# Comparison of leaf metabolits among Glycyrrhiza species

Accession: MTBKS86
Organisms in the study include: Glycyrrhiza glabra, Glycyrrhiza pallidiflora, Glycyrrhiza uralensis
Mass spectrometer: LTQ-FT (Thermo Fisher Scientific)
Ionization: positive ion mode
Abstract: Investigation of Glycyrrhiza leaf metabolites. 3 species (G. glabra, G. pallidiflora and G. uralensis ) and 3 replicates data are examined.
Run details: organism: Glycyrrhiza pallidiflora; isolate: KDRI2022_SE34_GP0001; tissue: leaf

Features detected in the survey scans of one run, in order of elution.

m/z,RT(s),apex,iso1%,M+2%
227.124,1510,4.4e4,15,-
397.180,1510,4.3e4,41,-
399.657,1510,3.2e4,-,-
389.171,1510,3.0e4,-,-
205.582,1510,2.9e4,-,-
815.258,1510,2.7e4,55,-
778.345,1510,2.6e4,-,-
815.286,1510,2.5e4,-,-
397.187,1510,2.5e4,59,-
1187.510,1510,2.4e4,-,-
427.128,1510,1.9e4,-,-
408.143,1510,1.9e4,-,-
308.001,1512,7.8e4,-,-
411.169,1512,7.2e4,19,30
759.344,1512,5.7e4,-,-
997.456,1512,5.0e4,41,-
297.576,1512,4.9e4,41,-
227.125,1512,4.9e4,13,-
777.314,1512,3.8e4,47,-
397.191,1512,3.5e4,41,-
551.234,1512,3.0e4,-,-
203.102,1512,2.7e4,-,-
205.581,1512,2.5e4,-,-
511.147,1512,2.4e4,-,-
728.335,1512,2.4e4,-,-
615.302,1512,2.3e4,-,-
821.320,1512,2.2e4,-,-
1004.503,1512,2.1e4,90,-
617.123,1512,2.0e4,-,-
831.274,1512,2.0e4,-,-
205.583,1512,1.9e4,-,-
297.583,1513,5.1e4,32,-
1211.307,1513,4.7e4,-,-
205.578,1513,4.5e4,-,-
379.039,1513,3.5e4,-,-
297.581,1513,2.9e4,-,-
776.299,1513,2.5e4,-,-
781.254,1513,2.3e4,-,-
203.105,1513,2.1e4,-,-
359.750,1513,2.0e4,-,-
596.160,1514,7.0e4,-,-
297.577,1514,5.3e4,-,-
1189.325,1514,5.0e4,79,-
298.085,1514,3.6e4,-,-
298.078,1514,3.5e4,-,-
733.290,1514,3.4e4,-,-
297.586,1514,2.4e4,-,-
761.251,1516,3.7e4,-,-
577.155,1516,3.3e4,-,-
340.160,1516,2.6e4,-,-
797.249,1516,1.8e4,-,-
401.220,1517,5.5e4,-,-
345.116,1517,2.4e4,-,-
405.157,1517,2.2e4,-,-
383.191,1519,7.8e4,-,-
999.334,1519,5.5e4,53,-
402.164,1520,5.1e4,-,-
793.306,1520,4.4e4,45,-
813.210,1520,4.3e4,-,-
722.345,1520,4.0e4,-,-
295.102,1520,4.0e4,-,-
793.333,1520,3.0e4,-,-
789.381,1520,2.8e4,-,-
727.300,1520,2.5e4,-,-
381.036,1520,2.0e4,-,-
405.162,1521,9.8e4,17,-
400.214,1521,9.7e4,-,-
787.343,1521,8.0e4,74,39
775.264,1521,7.4e4,28,-
791.259,1521,6.2e4,-,-
765.337,1521,5.8e4,20,-
991.465,1521,4.3e4,45,-
596.252,1521,3.9e4,-,-
515.234,1521,3.8e4,-,-
391.190,1521,3.4e4,-,-
383.181,1521,2.7e4,-,-
677.287,1521,2.7e4,-,-
639.347,1521,2.5e4,-,-
202.584,1521,2.5e4,-,-
388.124,1521,2.4e4,-,-
393.080,1521,2.0e4,-,-
391.198,1521,1.9e4,-,-
595.207,1521,1.9e4,-,-
202.587,1521,1.9e4,-,-
770.309,1523,7.7e4,31,-
593.257,1523,6.4e4,-,-
405.179,1523,3.2e4,-,-
200.106,1523,2.4e4,-,-
1118.724,1523,2.3e4,-,-
467.144,1523,2.2e4,-,-
371.098,1523,2.2e4,-,-
252.099,1523,2.0e4,-,-
380.032,1525,7.4e4,-,-
786.304,1525,6.2e4,-,-
235.177,1525,5.8e4,-,-
377.042,1525,4.9e4,-,-
378.026,1525,4.2e4,-,-
696.290,1525,3.7e4,-,-
387.092,1525,2.8e4,-,-
791.218,1525,2.2e4,-,-
786.263,1525,1.9e4,-,-
409.074,1527,5.6e4,28,-
847.358,1527,2.0e4,-,-
307.994,1527,1.9e4,-,-
404.119,1529,4.8e4,-,-
290.569,1529,3.0e4,-,-
408.223,1529,2.8e4,-,-
985.318,1529,2.1e4,-,-
413.178,1530,2.8e4,-,-
465.173,1530,2.4e4,-,-
460.218,1530,2.0e4,-,-
517.226,1532,2.4e4,-,-
343.136,1532,1.8e4,-,-
495.244,1534,7.7e4,27,-
290.569,1534,7.0e4,-,-
404.154,1534,3.1e4,-,-
563.140,1534,2.6e4,-,-
482.260,1534,1.9e4,-,-
409.111,1535,4.5e4,-,-
603.108,1535,3.6e4,20,-
600.124,1535,2.5e4,51,-
290.575,1537,8.3e4,-,-
290.578,1537,4.3e4,18,-
1161.294,1537,4.1e4,69,41
1183.275,1537,3.6e4,52,-
451.124,1537,3.2e4,-,-
439.085,1537,2.0e4,-,-
838.386,1538,2.7e4,-,-
407.247,1539,3.5e4,-,-
433.168,1541,3.0e4,-,-
991.344,1541,2.3e4,-,-
410.114,1541,1.9e4,-,-
799.410,1542,7.1e4,37,-
469.132,1542,5.6e4,22,-
389.217,1542,4.9e4,24,-
464.177,1542,4.4e4,-,-
792.366,1542,3.0e4,42,-
209.154,1542,2.4e4,-,-
255.112,1542,2.2e4,-,-
380.032,1544,6.4e4,-,-
794.455,1544,6.3e4,37,-
411.188,1544,4.7e4,18,-
797.321,1544,4.5e4,45,-
406.232,1544,4.1e4,23,-
411.196,1544,3.4e4,-,-
271.188,1544,2.9e4,-,-
408.191,1544,2.3e4,-,-
473.170,1544,2.2e4,-,-
428.213,1544,2.2e4,-,-
433.168,1544,2.2e4,-,-
777.428,1544,2.0e4,-,-
799.367,1544,2.0e4,39,-
799.394,1544,1.8e4,-,-
404.144,1544,1.8e4,-,-
409.111,1545,8.8e4,-,-
510.255,1545,5.9e4,24,-
379.039,1545,3.3e4,-,-
469.354,1545,2.4e4,-,-
475.218,1545,2.3e4,-,-
898.466,1545,2.0e4,-,-
515.210,1547,5.4e4,23,-
311.995,1548,1.9e4,-,-
512.270,1548,1.9e4,-,-
379.100,1548,1.8e4,-,-
403.196,1549,2.4e4,-,-
377.146,1552,4.5e4,-,-
508.239,1552,2.1e4,-,-
465.168,1554,3.2e4,-,-
410.186,1554,3.1e4,-,-
391.194,1554,2.3e4,-,-
236.184,1554,2.1e4,-,-
408.223,1556,7.6e4,-,-
460.204,1556,4.9e4,22,-
465.159,1556,4.6e4,24,-
460.213,1556,4.4e4,-,-
405.231,1556,3.6e4,-,-
705.237,1556,3.2e4,41,-
471.154,1556,2.5e4,-,-
851.369,1557,4.0e4,-,-
465.180,1557,3.0e4,-,-
627.267,1557,2.7e4,-,-
406.677,1557,2.7e4,-,-
850.408,1557,2.0e4,46,-
794.418,1559,9.1e4,39,-
380.032,1559,7.3e4,-,-
790.423,1559,6.9e4,24,-
405.172,1559,6.9e4,44,-
601.269,1559,5.0e4,-,-
798.413,1559,4.0e4,-,-
599.272,1559,3.8e4,50,-
799.331,1559,3.3e4,-,-
855.363,1559,3.0e4,-,-
413.174,1559,2.9e4,-,-
799.358,1559,2.8e4,47,-
795.307,1559,2.7e4,-,-
700.282,1559,2.6e4,-,-
391.186,1559,2.5e4,-,-
846.413,1559,2.2e4,-,-
790.387,1559,2.2e4,-,-
727.209,1559,1.9e4,-,-
